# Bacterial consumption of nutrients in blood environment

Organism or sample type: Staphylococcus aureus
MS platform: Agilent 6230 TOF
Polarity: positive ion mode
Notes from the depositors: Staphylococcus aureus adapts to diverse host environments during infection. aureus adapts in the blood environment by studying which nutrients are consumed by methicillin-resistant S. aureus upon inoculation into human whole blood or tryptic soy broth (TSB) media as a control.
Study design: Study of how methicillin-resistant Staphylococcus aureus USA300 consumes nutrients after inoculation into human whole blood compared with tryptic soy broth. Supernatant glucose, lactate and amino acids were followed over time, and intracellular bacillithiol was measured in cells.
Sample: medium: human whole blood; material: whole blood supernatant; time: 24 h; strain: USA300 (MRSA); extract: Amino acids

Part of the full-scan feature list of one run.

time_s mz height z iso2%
726 336.322 6.8e3 - -
726 280.179 6.5e3 - -
727 182.990 2.6e4 - -
727 181.065 2.3e4 - -
727 123.569 2.2e4 - -
727 118.032 1.4e4 - -
727 158.155 1.1e4 - -
727 67.523 9.8e3 - -
727 279.151 8.1e3 - -
727 167.091 6.8e3 - -
728 140.582 2.7e4 - -
728 224.016 2.2e4 - -
728 200.008 2.0e4 - -
728 132.575 1.9e4 - -
728 89.010 1.6e4 - -
728 132.535 1.4e4 - -
728 199.015 8.9e3 - -
728 240.034 8.7e3 - -
728 62.061 7.4e3 - -
728 183.094 7.3e3 - -
728 287.092 7.1e3 - -
728 198.109 6.4e3 - -
728 257.132 6.3e3 - -
729 196.101 9.2e3 - -
729 239.111 8.2e3 - -
730 108.081 2.5e4 - -
730 144.991 1.8e4 - -
730 257.042 8.8e3 - -
730 251.187 7.6e3 - -
730 181.994 7.4e3 - -
731 62.024 9.4e3 - -
731 68.021 9.0e3 - -
732 482.278 7.4e3 - -
733 226.017 2.8e4 - -
733 112.020 2.6e4 - -
733 184.989 2.4e4 - -
733 113.038 9.5e3 - -
733 276.154 7.8e3 - -
734 228.014 1.4e4 - -
734 193.558 1.4e4 - -
734 216.090 1.3e4 - -
734 186.988 1.2e4 - -
734 142.070 1.1e4 - -
734 142.116 1.0e4 - -
734 121.556 7.8e3 - -
734 297.064 7.1e3 - -
734 251.108 6.9e3 - -
734 273.166 6.8e3 - -
735 129.025 1.8e4 - -
735 196.556 1.3e4 - -
735 194.060 1.1e4 - -
735 327.076 1.1e4 - -
735 155.009 1.0e4 - -
735 200.560 6.2e3 - -
736 256.987 2.1e4 - -
736 155.530 2.1e4 - -
736 233.110 1.8e4 - -
736 353.128 1.7e4 - -
736 217.102 1.6e4 - -
736 241.039 1.5e4 - -
736 171.039 1.4e4 - -
736 335.028 8.2e3 - -
736 150.518 7.8e3 - -
736 219.114 7.8e3 - -
736 241.206 7.7e3 - -
736 126.568 7.6e3 - -
736 92.993 7.4e3 - -
736 297.060 7.2e3 - -
737 299.052 2.1e4 - -
737 232.109 2.0e4 - -
737 74.529 2.0e4 - -
737 112.555 1.9e4 - -
737 409.194 1.2e4 - -
737 301.056 1.0e4 - -
737 92.531 1.0e4 - -
737 164.537 9.8e3 - -
737 257.033 9.7e3 - -
737 135.071 9.2e3 - -
737 301.116 7.4e3 - -
737 206.064 7.2e3 - -
737 344.053 7.2e3 - -
738 205.056 2.9e4 - -
738 151.037 2.2e4 - -
738 317.037 2.1e4 - -
738 132.572 1.9e4 - -
738 215.096 1.9e4 - -
738 74.034 1.8e4 - -
738 316.028 1.8e4 - -
738 211.089 1.6e4 - -
738 104.056 1.0e4 - -
738 167.087 8.7e3 - -
738 133.560 7.4e3 - -
738 444.985 7.3e3 - -
739 132.075 3.4e4 - -
739 144.066 2.1e4 - -
739 246.098 2.0e4 - -
739 213.568 2.0e4 - -
739 188.059 1.8e4 - -
739 76.529 1.7e4 - -
739 167.535 1.7e4 - -
